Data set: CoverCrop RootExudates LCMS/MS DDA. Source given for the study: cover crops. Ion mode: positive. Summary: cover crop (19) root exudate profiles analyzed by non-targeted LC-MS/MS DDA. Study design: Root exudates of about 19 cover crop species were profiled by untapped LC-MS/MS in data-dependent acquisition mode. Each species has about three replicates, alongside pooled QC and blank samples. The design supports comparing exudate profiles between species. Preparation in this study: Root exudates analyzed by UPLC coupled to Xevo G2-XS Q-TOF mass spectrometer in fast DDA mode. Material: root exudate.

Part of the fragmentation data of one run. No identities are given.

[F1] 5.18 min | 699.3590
690.488 53
681.094 65
678.947 33
673.120 30
654.763 32
636.200 30
636.178 30
632.270 35
597.615 100
570.392 50
566.803 39
546.017 44
536.279 38
533.323 45
505.337 74
486.801 52
485.155 29
485.068 36
481.296 35
441.184 42
426.153 36
398.965 32
387.095 36
385.080 30
374.024 42
346.075 29
333.197 27
301.980 29

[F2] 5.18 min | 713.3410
696.856 35
695.423 37
671.238 65
668.932 35
667.234 37
623.313 82
623.113 49
615.907 44
578.322 42
574.250 35
569.245 42
540.373 51
539.157 46
537.415 33
506.312 53
477.360 100
451.408 37
394.970 33
370.683 35
353.968 37
343.045 33
338.125 72
313.053 51
305.109 61
269.177 40
249.139 42
243.085 32
225.075 35

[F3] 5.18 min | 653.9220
639.412 43
631.888 80
619.466 39
605.419 28
596.338 45
569.232 30
556.607 39
552.215 28
526.826 65
515.314 57
514.457 45
504.563 39
502.108 28
490.924 38
414.731 27
411.284 34
397.034 66
358.145 47
342.968 100
341.656 39
318.086 45
303.119 28
256.827 32
255.164 27
254.196 34
204.086 27
199.176 27
134.963 27

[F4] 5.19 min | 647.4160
647.416 100
640.443 10
632.416 6
630.851 6
629.309 11
626.944 14
626.013 7
620.374 6
618.809 5
608.150 5
587.953 5
565.418 23
541.100 7
503.122 10
495.102 5
479.148 9
412.150 5
378.164 6
365.191 6
347.102 5
339.273 6
239.116 5
225.072 5
225.059 5
214.047 5
210.157 7
135.960 6
89.061 5

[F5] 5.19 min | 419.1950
403.214 51
379.025 56
374.179 58
355.116 44
335.033 56
331.213 64
325.023 49
309.257 62
308.953 44
302.117 53
292.131 44
279.129 80
279.072 44
263.022 100
252.118 60
246.004 87
225.100 64
213.127 53
183.092 56
169.019 58
142.159 67
140.106 47
137.039 60
133.094 98
126.063 82
123.050 53
116.096 44
111.049 62

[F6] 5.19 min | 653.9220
644.936 63
641.812 60
637.488 63
636.215 83
626.458 57
611.978 55
610.148 80
606.751 63
579.139 68
578.368 53
577.976 97
575.342 55
562.172 65
545.155 55
523.386 97
515.125 57
511.081 55
476.131 55
446.145 55
436.274 65
435.286 90
406.083 53
395.268 68
370.265 57
370.101 60
352.256 70
267.064 73
82.069 100

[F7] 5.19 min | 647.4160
647.423 100
637.435 5
631.395 6
625.384 4
624.973 16
612.397 5
604.410 4
597.924 25
597.856 6
594.360 6
589.196 5
581.809 4
562.956 5
555.039 4
551.955 5
550.312 5
546.162 6
502.321 5
456.305 10
442.171 5
441.155 4
437.248 4
427.730 6
348.172 4
336.229 9
262.888 4
259.014 4
181.058 4

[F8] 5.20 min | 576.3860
565.938 22
555.374 60
554.869 21
531.059 31
525.877 29
522.861 24
491.708 47
491.083 32
477.208 26
471.295 41
434.518 48
399.813 21
390.281 26
376.196 20
370.217 23
370.077 24
368.220 30
341.231 21
335.743 23
312.149 100
271.085 37
263.145 20
242.136 20
227.126 53
221.085 91
179.069 20
147.039 20
144.104 30

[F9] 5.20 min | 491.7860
484.299 35
483.322 41
470.208 33
457.227 100
455.754 33
451.179 33
433.282 66
432.031 44
387.202 36
386.366 46
379.125 52
376.289 30
365.176 38
338.959 32
319.146 32
317.137 30
311.746 32
309.103 32
305.135 40
265.132 44
212.177 70
209.164 32
196.078 32
151.117 49
142.166 38
114.095 58
100.111 60
89.071 32

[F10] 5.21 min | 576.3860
569.194 65
554.356 43
544.324 73
518.238 39
502.786 55
497.325 67
487.309 39
479.558 39
477.277 51
449.319 39
437.229 45
434.253 100
433.959 39
414.100 41
411.134 86
406.184 94
380.221 86
332.089 92
301.120 76
299.095 51
270.154 67
222.093 43
191.037 47
145.088 39
143.041 47
133.090 78
127.077 69
99.044 39

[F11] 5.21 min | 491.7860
469.832 19
457.733 100
456.319 24
451.849 24
451.170 56
441.115 23
427.786 22
422.823 20
411.934 19
379.245 20
379.146 28
377.768 32
365.143 22
348.266 22
299.083 20
294.792 18
279.813 18
279.059 18
273.147 25
251.090 45
250.141 18
246.123 22
228.085 22
224.011 22
221.105 31
220.191 28
172.150 28
151.052 22

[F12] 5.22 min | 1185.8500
1183.838 42
1167.922 68
1165.286 36
1164.788 62
1163.634 50
1163.466 56
1153.167 80
1118.640 42
1104.967 74
1094.219 46
1043.266 40
1030.389 38
1030.012 42
1023.198 100
1009.551 40
973.989 36
972.198 38
934.740 48
911.137 36
903.111 38
900.859 78
781.943 40
781.684 48
766.179 36
670.860 52
623.354 40
408.208 84

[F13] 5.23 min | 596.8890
596.880 100
587.992 17
581.390 13
579.156 20
574.392 16
566.924 16
566.454 21
552.139 22
551.239 13
540.379 14
512.815 15
512.222 16
506.138 13
470.257 13
464.991 14
440.514 20
422.344 22
410.278 12
383.788 22
369.137 26
364.177 39
349.215 15
315.151 14
314.098 23
291.934 30
256.110 16
190.054 22
170.123 27

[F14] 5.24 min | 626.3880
623.821 100
617.875 24
609.318 15
597.886 15
552.296 16
546.270 20
544.983 19
539.939 24
516.538 18
499.291 18
482.251 17
466.232 16
459.227 18
445.089 16
425.113 23
417.799 15
415.060 18
412.228 28
407.089 22
398.165 15
394.228 34
344.248 16
337.229 18
336.188 23
308.928 18
230.102 20
133.091 15
125.075 20

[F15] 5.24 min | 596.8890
596.883 97
553.261 35
516.779 38
516.078 34
515.249 35
506.367 37
505.349 37
491.757 100
487.256 52
479.091 34
467.311 45
460.073 34
459.234 34
455.947 34
450.247 52
411.318 35
403.138 34
398.078 34
395.794 34
385.154 34
329.158 85
322.118 32
308.901 52
302.094 35
291.104 37
285.074 54
278.940 55
140.075 35

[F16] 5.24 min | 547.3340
547.335 99
528.821 37
517.359 100
507.241 44
501.145 53
497.407 37
491.803 29
490.846 31
416.267 34
414.189 35
410.290 29
391.740 31
321.686 52
305.089 29
297.053 44
295.157 34
281.080 29
277.150 34
270.163 34
264.155 35
235.017 31
201.082 29
191.066 35
177.113 40
151.043 37
133.077 37
131.069 37
103.077 35

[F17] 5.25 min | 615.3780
612.137 100
607.846 58
593.410 39
559.672 40
550.335 37
539.839 49
536.823 51
507.863 39
495.331 67
473.050 35
464.835 53
454.693 33
444.096 32
443.223 33
435.128 39
424.187 53
422.197 42
405.695 37
383.153 32
382.285 44
372.251 35
361.039 35
299.131 51
299.095 42
264.198 35
250.099 37
153.018 33

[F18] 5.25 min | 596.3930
574.336 41
569.717 41
569.321 57
561.202 83
551.169 47
536.257 59
516.847 36
497.382 55
492.991 41
452.212 66
445.832 36
437.219 100
432.774 41
416.101 38
405.708 52
395.122 36
386.718 38
359.133 43
341.023 34
319.148 55
309.232 41
301.075 55
301.045 53
300.041 40
288.124 34
259.976 38
215.117 34
135.085 48

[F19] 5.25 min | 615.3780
606.904 36
586.090 47
579.204 28
573.318 54
558.267 28
543.724 57
533.005 29
528.070 42
521.364 33
497.837 29
486.009 28
484.319 28
481.323 63
458.221 29
456.323 33
447.800 28
445.157 100
426.963 35
425.251 83
397.267 32
365.188 29
358.094 28
354.033 54
329.194 39
308.050 32
291.045 60
118.087 28
84.041 31

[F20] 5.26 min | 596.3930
596.395 100
570.426 9
565.777 10
541.185 12
525.873 10
525.318 10
520.128 8
508.354 13
500.884 8
490.819 15
480.254 15
472.698 13
470.374 8
465.204 8
456.728 7
455.231 8
454.774 10
434.205 8
424.063 9
368.300 8
340.165 8
320.112 9
317.088 8
311.147 8
309.052 8
299.138 8
209.161 8
128.073 8

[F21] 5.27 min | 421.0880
363.181 21
346.210 8
345.166 6
340.081 9
334.083 5
331.675 8
305.150 5
300.190 11
260.018 6
258.139 7
245.077 6
230.060 6
229.064 13
229.048 96
222.086 9
213.200 8
210.149 10
208.077 15
207.069 100
196.154 5
195.072 6
185.067 9
173.076 8
166.122 8
162.122 5
149.024 43
112.112 5
89.063 8

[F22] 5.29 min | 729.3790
729.381 100
717.326 2
715.938 2
713.316 2
709.381 2
706.503 2
685.094 3
679.321 2
666.030 2
665.305 2
651.367 3
636.744 2
635.110 2
607.057 3
585.245 4
575.302 3
560.949 2
559.065 2
497.231 2
490.188 3
485.083 2
387.118 3
383.182 6
368.076 7
339.135 2
259.127 2
205.042 2
135.047 2

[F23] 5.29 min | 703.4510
694.782 83
684.180 58
674.719 42
674.457 52
673.329 44
664.768 50
657.370 65
657.347 100
645.946 42
640.463 44
638.194 44
609.160 44
597.475 42
576.400 42
559.044 46
544.539 48
540.173 67
538.280 48
525.113 56
481.055 42
470.493 50
444.165 50
426.005 58
389.029 50
387.071 44
372.237 46
243.060 46
165.076 42

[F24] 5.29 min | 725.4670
717.949 32
717.481 80
709.182 32
708.204 59
705.332 34
683.904 37
663.445 37
649.238 34
646.956 57
645.060 46
598.868 36
595.335 79
562.021 32
536.243 43
507.303 64
447.196 37
434.267 75
403.939 46
390.475 73
389.025 32
342.955 32
297.085 100
208.166 48
133.089 34

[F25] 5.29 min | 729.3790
729.383 100
713.973 4
708.803 8
707.307 4
699.024 3
685.354 4
683.142 4
681.341 9
661.045 4
652.159 3
649.586 3
623.352 3
576.144 4
562.384 4
554.022 3
551.834 4
545.162 5
533.799 7
510.109 3
499.665 6
496.740 3
473.123 3
439.252 3
425.194 4
413.188 3
413.174 3
402.143 3
241.088 3

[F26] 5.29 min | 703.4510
703.441 85
674.484 47
672.782 29
660.441 28
657.484 33
657.355 100
657.336 58
654.942 28
653.970 63
653.454 32
625.235 33
622.919 63
545.862 28
545.037 28
530.198 44
515.010 29
506.817 28
500.701 32
494.117 27
489.034 37
464.911 44
451.167 40
379.222 32
374.172 27
364.062 27
302.138 33
301.141 28
181.104 27

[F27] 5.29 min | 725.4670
717.436 42
710.503 35
709.049 55
707.183 37
704.857 62
695.952 35
685.276 40
679.327 38
673.914 100
670.373 35
641.352 75
637.455 37
628.406 45
619.288 83
588.193 60
551.420 33
549.174 33
497.158 37
475.203 47
439.977 53
387.258 33
380.223 40
334.138 45
228.157 40
205.107 55
203.062 58
136.077 35
127.042 78

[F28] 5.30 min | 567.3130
558.752 41
555.411 38
550.264 33
525.302 65
513.962 32
513.887 67
507.053 68
504.844 100
493.324 32
492.142 39
457.115 32
455.222 59
440.262 48
434.292 30
423.151 38
422.760 58
422.143 35
391.984 32
380.141 49
379.165 45
362.791 30
339.153 51
275.226 30
260.936 30
229.120 32
225.073 35
206.153 61
202.128 42

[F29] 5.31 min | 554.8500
552.713 41
540.420 46
525.219 39
524.867 42
521.692 51
512.231 36
504.511 41
491.828 100
482.305 36
475.753 42
474.544 41
467.343 56
456.190 80
449.764 36
443.149 37
427.333 36
399.136 46
377.081 46
354.244 49
290.168 39
275.164 37
267.205 46
216.138 47
181.017 42
176.109 34
158.005 51
114.092 44
113.105 36

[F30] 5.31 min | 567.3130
563.380 100
554.026 23
537.308 30
530.706 20
524.388 23
515.106 19
509.353 23
509.116 19
477.165 20
470.225 19
466.286 20
449.325 21
447.835 20
445.718 22
444.943 18
438.942 21
414.990 20
404.168 24
383.181 21
331.132 33
324.091 23
318.667 51
312.758 21
298.199 19
285.182 24
268.038 28
241.158 53
196.162 21

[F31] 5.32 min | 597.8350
580.397 7
580.297 7
569.369 7
557.033 10
398.081 7
356.234 5
354.248 13
226.046 7
184.076 100
113.063 5

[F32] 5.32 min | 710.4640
690.411 46
688.982 67
669.752 56
667.975 75
662.943 48
656.960 46
642.698 46
631.970 71
603.563 50
586.512 56
584.428 44
578.649 100
569.027 75
559.195 75
549.412 52
509.661 73
484.810 71
469.349 85
434.836 48
365.043 65
279.098 83
241.077 48
235.156 46
191.092 54
169.094 50
147.076 71
133.093 68
133.086 86

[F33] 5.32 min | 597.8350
541.382 5
323.240 5
185.074 4
184.075 100

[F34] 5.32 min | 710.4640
697.580 24
696.684 24
693.401 22
678.825 35
676.038 31
660.484 32
653.971 28
653.939 22
613.033 24
592.927 35
560.339 53
507.027 25
499.606 22
492.101 31
491.680 24
482.369 26
473.727 23
447.060 23
424.130 25
345.186 64
307.843 34
141.071 22
133.093 23
131.076 22
130.043 24
103.082 26
89.064 100
89.057 24

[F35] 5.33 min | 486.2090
457.342 100
442.201 45
438.324 95
428.062 29
423.335 31
421.307 30
413.658 36
366.692 28
366.101 26
365.065 48
355.156 43
353.070 30
349.139 29
343.203 31
342.154 26
333.162 34
328.877 26
325.075 25
290.171 41
274.152 30
238.924 25
231.994 45
210.980 31
164.149 31
164.087 35
161.053 31
156.984 26
124.076 30

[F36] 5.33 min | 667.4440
658.995 55
658.472 50
656.503 48
656.439 55
633.292 57
625.234 52
624.437 55
589.379 64
578.389 75
545.112 100
539.006 61
536.369 48
491.293 50
479.246 57
466.711 48
463.779 64
432.382 55
431.152 48
429.173 48
371.082 73
345.114 64
320.066 52
296.192 45
293.140 77
246.042 45
234.108 57
228.167 57
142.124 57

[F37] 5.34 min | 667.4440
653.446 44
647.341 75
643.783 53
633.346 71
633.319 40
630.511 36
628.141 44
626.308 36
623.210 64
614.129 42
592.005 78
588.227 51
565.938 51
508.610 40
479.667 49
474.394 42
455.133 44
452.151 55
433.236 40
423.140 51
409.361 44
380.265 100
343.115 44
297.227 65
215.152 75
185.095 40
114.094 42

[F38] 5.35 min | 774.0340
774.035 100
750.421 3
744.398 1
733.141 1
713.219 3
711.151 2
703.366 2
691.091 1
685.471 2
680.874 1
658.757 1
652.426 1
651.854 2
629.125 2
625.013 1
616.996 2
593.659 1
563.136 1
513.233 2
504.461 3
499.267 1
466.314 2
435.879 2
435.805 5
405.019 2
367.203 2
253.091 2
141.057 1

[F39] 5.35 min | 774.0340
774.036 100
757.420 1
756.263 1
756.223 1
733.872 1
732.986 1
724.017 1
706.576 2
701.645 1
691.910 2
683.347 1
673.994 1
668.114 1
654.348 2
620.320 1
612.292 1
606.165 2
597.397 1
558.082 2
551.514 2
546.910 3
517.306 1
510.118 1
495.152 1
459.821 1
362.140 1
327.909 2
282.150 1

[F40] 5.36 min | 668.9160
655.968 46
652.378 72
648.578 89
647.396 50
639.200 67
634.433 78
627.903 52
606.947 43
600.171 39
595.740 46
589.849 93
584.978 44
572.753 46
568.874 44
543.990 43
543.852 83
539.063 41
495.578 91
490.303 41
474.114 43
454.821 39
371.109 46
360.044 100
356.031 37
353.229 54
314.216 37
238.195 63
189.136 48

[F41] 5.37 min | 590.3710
579.306 30
562.332 48
561.866 45
559.906 27
540.888 33
533.276 49
532.883 29
518.361 29
511.089 26
473.114 32
466.263 24
452.019 34
388.285 33
378.247 24
359.138 28
352.982 24
327.219 24
313.115 29
301.226 60
283.136 37
281.139 24
255.045 26
227.183 100
171.077 26
163.101 51
161.036 45
133.085 90
133.076 24

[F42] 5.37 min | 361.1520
345.172 14
344.260 14
325.120 24
321.178 26
321.164 100
316.163 15
304.062 18
303.163 71
262.155 16
239.075 14
236.155 25
235.087 17
233.072 18
233.033 17
212.175 18
202.887 15
167.910 19
160.985 15
155.127 14
154.093 48
154.086 41
141.004 32
136.079 22
119.047 17
114.103 21
109.076 35
105.066 14
82.044 42

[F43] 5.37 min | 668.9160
668.922 100
653.442 6
648.402 6
638.201 5
628.100 5
624.488 9
583.034 7
547.956 6
541.250 8
534.310 5
524.764 6
522.603 7
508.910 11
451.184 5
446.351 7
444.240 5
414.327 5
410.679 5
342.262 12
342.157 6
338.170 5
335.998 8
329.141 6
325.165 7
313.166 7
282.050 6
174.035 6
133.085 6

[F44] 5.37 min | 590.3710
581.786 19
581.381 21
573.292 57
573.086 100
570.465 39
568.848 19
562.844 19
549.160 19
546.303 19
543.342 18
542.405 19
542.333 27
531.587 19
528.888 25
512.837 20
508.831 19
492.734 21
461.320 36
453.775 37
448.071 24
430.971 19
317.702 18
317.019 17
189.031 27
178.110 19
133.098 25
110.098 17
110.057 17

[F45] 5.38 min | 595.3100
587.468 37
585.373 42
574.254 50
524.820 47
514.958 40
513.744 48
498.269 35
484.192 45
480.145 42
460.197 35
459.276 65
451.452 50
432.051 100
418.284 92
416.145 33
405.790 35
397.229 35
393.187 47
385.004 37
335.134 50
321.174 33
251.096 40
213.108 35
210.141 33
171.103 53
115.081 43
111.050 82
98.100 43

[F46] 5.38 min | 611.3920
611.383 100
581.870 15
578.668 16
568.182 11
554.775 12
554.394 10
537.003 12
534.957 17
533.663 26
533.356 12
530.320 13
524.502 14
521.203 12
520.903 13
511.870 11
498.987 18
449.794 12
441.098 10
439.909 11
429.212 10
373.190 11
340.264 10
339.055 10
316.134 10
307.025 11
255.141 12
100.052 21
89.057 10

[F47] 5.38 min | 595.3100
586.767 55
585.983 57
567.383 57
554.770 43
546.854 41
531.319 94
529.670 61
525.209 41
523.240 57
507.750 63
483.374 57
465.811 100
439.008 41
430.309 43
414.117 41
412.031 41
409.947 53
379.780 69
379.195 59
369.200 82
350.700 41
345.058 55
328.082 43
323.142 47
301.217 47
299.163 41
247.181 96
222.120 71

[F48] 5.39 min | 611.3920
611.385 100
603.351 13
599.121 8
594.484 9
594.326 8
589.936 9
580.408 13
570.015 11
540.985 8
526.322 10
508.175 8
500.206 8
491.234 8
486.763 11
472.169 12
458.232 8
456.761 10
455.023 8
447.004 10
418.318 12
417.040 28
408.186 10
368.791 9
368.212 12
275.136 14
266.148 9
241.067 7
183.074 7

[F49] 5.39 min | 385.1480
368.185 5
367.170 13
367.156 5
320.146 5
314.259 5
312.102 5
311.112 28
311.096 10
301.132 4
301.117 8
286.837 5
283.108 15
256.136 4
256.119 6
255.115 100
255.066 4
252.136 6
209.113 5
181.134 6
139.051 4
115.094 5
114.091 6
100.118 5

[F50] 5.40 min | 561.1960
539.854 25
529.128 43
529.013 31
519.340 35
498.842 41
497.846 51
478.997 24
459.254 25
444.826 26
444.216 23
419.028 60
418.929 28
417.112 76
417.096 100
383.304 38
382.090 45
381.078 24
373.252 25
373.110 61
355.103 25
340.256 23
336.838 28
323.744 28
306.859 26
169.049 47
155.115 22
133.086 24
73.031 24

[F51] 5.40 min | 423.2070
389.233 42
387.224 54
379.216 60
360.657 42
352.229 69
351.239 52
342.297 58
330.238 54
307.130 100
307.117 67
303.915 73
279.002 50
275.099 44
264.075 42
263.215 42
261.147 42
259.079 50
237.074 92
236.085 42
222.120 96
207.106 56
187.116 42
182.040 42
158.972 94
127.076 40
114.092 56
113.968 54
95.060 48
